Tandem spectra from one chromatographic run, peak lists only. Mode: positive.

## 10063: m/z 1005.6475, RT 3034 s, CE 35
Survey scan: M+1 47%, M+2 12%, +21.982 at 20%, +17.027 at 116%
496.4575: 41 / 505.5137: 40 / 533.6274: 49 / 623.9734: 37 / 667.3220: 83 / 727.3887: 53 / 817.1454: 61 / 843.0807: 100 / 859.4482: 75 / 987.6244: 91

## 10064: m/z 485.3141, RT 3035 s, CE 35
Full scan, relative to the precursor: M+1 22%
183.2175: 19 / 196.9713: 30 / 285.1282: 68 / 308.7293: 9 / 313.2135: 7 / 383.1111: 6 / 397.1286: 100

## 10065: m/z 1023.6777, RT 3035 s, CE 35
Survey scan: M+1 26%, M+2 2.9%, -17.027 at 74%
724.3179: 69 / 759.5436: 26 / 780.5499: 32 / 799.5526: 26 / 814.5088: 34 / 860.8788: 46 / 932.2939: 30 / 960.4973: 40 / 965.9764: 100

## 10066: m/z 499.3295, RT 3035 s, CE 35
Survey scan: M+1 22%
183.1601: 11 / 197.0489: 70 / 211.0258: 11 / 215.0658: 9 / 299.1844: 72 / 309.0622: 12 / 378.8610: 17 / 397.1598: 100 / 411.2806: 39

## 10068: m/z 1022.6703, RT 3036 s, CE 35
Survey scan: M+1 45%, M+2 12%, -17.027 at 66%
781.7054: 19 / 890.0552: 100 / 934.4014: 13 / 949.7465: 10

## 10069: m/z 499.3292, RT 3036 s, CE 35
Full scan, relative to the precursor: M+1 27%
183.2149: 11 / 196.9890: 84 / 211.0068: 8 / 215.1724: 9 / 299.1849: 69 / 309.1916: 13 / 378.9611: 11 / 397.2166: 100 / 411.2625: 34

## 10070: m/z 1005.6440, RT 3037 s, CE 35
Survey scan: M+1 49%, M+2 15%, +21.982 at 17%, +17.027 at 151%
459.4223: 11 / 577.3619: 13 / 703.2743: 10 / 754.5076: 36 / 891.4729: 18 / 925.5048: 21 / 932.4174: 24 / 959.2335: 32 / 961.8947: 100 / 973.3936: 33

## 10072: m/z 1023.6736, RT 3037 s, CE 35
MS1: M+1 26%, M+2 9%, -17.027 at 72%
352.3273: 28 / 519.6151: 13 / 699.2952: 43 / 722.5181: 12 / 741.4739: 38 / 843.7578: 49 / 861.4286: 100 / 862.9263: 64 / 935.1893: 34 / 977.6597: 76

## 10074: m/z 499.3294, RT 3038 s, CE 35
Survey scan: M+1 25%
183.0690: 11 / 197.0470: 82 / 211.0837: 7 / 215.1434: 7 / 299.1826: 60 / 309.2572: 6 / 378.9405: 14 / 397.2072: 100 / 411.2918: 42

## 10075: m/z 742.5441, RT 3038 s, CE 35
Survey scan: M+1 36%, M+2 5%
601.4399: 100

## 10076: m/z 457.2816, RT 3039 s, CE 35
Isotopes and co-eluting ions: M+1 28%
155.1738: 9 / 196.9424: 50 / 215.0541: 11 / 275.2100: 7 / 281.0519: 14 / 285.1342: 40 / 321.3333: 14 / 350.7928: 14 / 369.1160: 100 / 450.9631: 8

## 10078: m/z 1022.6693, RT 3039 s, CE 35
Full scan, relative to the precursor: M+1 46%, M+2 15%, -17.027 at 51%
502.9444: 21 / 617.5483: 43 / 629.5625: 41 / 741.4288: 21 / 742.1989: 38 / 832.0901: 100 / 850.5491: 25 / 868.3312: 96 / 958.3965: 22 / 964.5269: 36

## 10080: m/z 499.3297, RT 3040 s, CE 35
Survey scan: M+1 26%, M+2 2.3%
183.0795: 12 / 196.9716: 100 / 211.0281: 6 / 215.1327: 11 / 299.1649: 98 / 308.7189: 5 / 309.3612: 4 / 379.0641: 9 / 397.1593: 95 / 411.1724: 40

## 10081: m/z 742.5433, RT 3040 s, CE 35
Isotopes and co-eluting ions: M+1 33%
601.4468: 100

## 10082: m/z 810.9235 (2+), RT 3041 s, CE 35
665.9659: 11 / 679.7715: 28 / 680.4650: 25 / 736.5518: 100 / 787.7764: 10 / 788.5271: 10 / 793.3364: 8 / 1164.5476: 18 / 1165.5527: 9 / 1221.5364: 8

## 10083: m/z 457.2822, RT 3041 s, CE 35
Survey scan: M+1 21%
155.0213: 5 / 196.9443: 78 / 285.1574: 57 / 297.0597: 5 / 309.1640: 11 / 329.1016: 6 / 351.0732: 15 / 369.1511: 100 / 383.1800: 5 / 439.3489: 17

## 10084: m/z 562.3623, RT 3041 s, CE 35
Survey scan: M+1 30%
284.8861: 12 / 456.3461: 10 / 457.0191: 57 / 526.5303: 14 / 527.2056: 19 / 531.2683: 10 / 533.5377: 58 / 548.7392: 100 / 549.6548: 10 / 553.3874: 11

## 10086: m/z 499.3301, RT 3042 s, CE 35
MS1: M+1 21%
183.1637: 11 / 197.0421: 78 / 211.1693: 7 / 215.1241: 6 / 299.1831: 64 / 309.1266: 9 / 379.0737: 12 / 397.2070: 100 / 411.2017: 36

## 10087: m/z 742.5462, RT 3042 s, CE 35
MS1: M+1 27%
601.4267: 100

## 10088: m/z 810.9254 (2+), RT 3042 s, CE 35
679.8074: 54 / 680.5038: 45 / 722.5484: 20 / 736.2830: 100 / 736.9622: 85 / 788.0653: 32 / 793.5899: 14 / 1164.4700: 33 / 1165.4897: 20 / 1221.4777: 15

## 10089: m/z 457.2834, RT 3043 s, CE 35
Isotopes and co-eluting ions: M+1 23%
155.0392: 7 / 197.0886: 59 / 275.1119: 8 / 281.0141: 6 / 285.0969: 42 / 369.2026: 100 / 393.3673: 6 / 401.1366: 7 / 439.3368: 15 / 440.2512: 9

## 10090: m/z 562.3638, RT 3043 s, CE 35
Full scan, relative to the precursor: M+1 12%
285.2186: 16 / 400.2397: 12 / 456.8602: 79 / 474.9907: 40 / 526.6702: 11 / 531.6632: 26 / 533.5733: 98 / 548.8652: 100 / 549.7679: 30 / 553.4844: 12

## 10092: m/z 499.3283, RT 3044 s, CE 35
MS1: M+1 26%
183.1230: 9 / 196.9745: 81 / 211.0338: 5 / 215.1469: 8 / 299.1647: 67 / 309.1157: 9 / 378.8247: 14 / 397.2370: 100 / 411.1975: 39

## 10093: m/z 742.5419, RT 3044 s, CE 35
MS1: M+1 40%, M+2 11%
601.4409: 100

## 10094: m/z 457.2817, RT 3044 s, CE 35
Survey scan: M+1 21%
154.9729: 12 / 197.2276: 28 / 275.1288: 18 / 281.0383: 10 / 285.1807: 43 / 309.6859: 9 / 316.1921: 7 / 350.8276: 7 / 369.1941: 100 / 439.4297: 12

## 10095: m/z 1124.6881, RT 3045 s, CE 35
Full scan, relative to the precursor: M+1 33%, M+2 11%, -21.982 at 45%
995.6058: 8 / 1038.6042: 5 / 1065.7488: 53 / 1066.6249: 100 / 1096.6765: 4 / 1105.8434: 14 / 1106.6704: 27

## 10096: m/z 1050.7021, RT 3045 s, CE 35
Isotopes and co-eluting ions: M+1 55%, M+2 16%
373.3480: 16 / 805.6924: 34 / 849.2743: 100 / 929.2870: 13 / 934.1129: 89 / 980.4307: 18 / 1023.0370: 26 / 1023.9634: 25

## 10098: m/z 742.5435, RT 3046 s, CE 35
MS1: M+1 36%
601.4180: 100

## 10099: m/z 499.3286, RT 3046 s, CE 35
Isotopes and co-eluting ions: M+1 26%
183.1705: 8 / 197.0243: 77 / 211.0739: 11 / 215.0477: 5 / 299.0907: 88 / 309.1139: 12 / 313.2402: 4 / 378.7504: 17 / 397.2393: 100 / 411.1815: 37

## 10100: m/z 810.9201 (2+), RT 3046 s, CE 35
666.0315: 22 / 680.0124: 86 / 736.2866: 100 / 736.9780: 92 / 787.7959: 18 / 788.4895: 21 / 793.2098: 16 / 1065.3741: 16 / 1164.4766: 29 / 1165.5145: 17

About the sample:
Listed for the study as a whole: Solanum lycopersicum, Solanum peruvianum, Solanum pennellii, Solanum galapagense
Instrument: LTQ-FT (Thermo Fisher Scientific)
This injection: organism: Solanum pennellii; tissue: fruit; cultivar: LA0716
Project: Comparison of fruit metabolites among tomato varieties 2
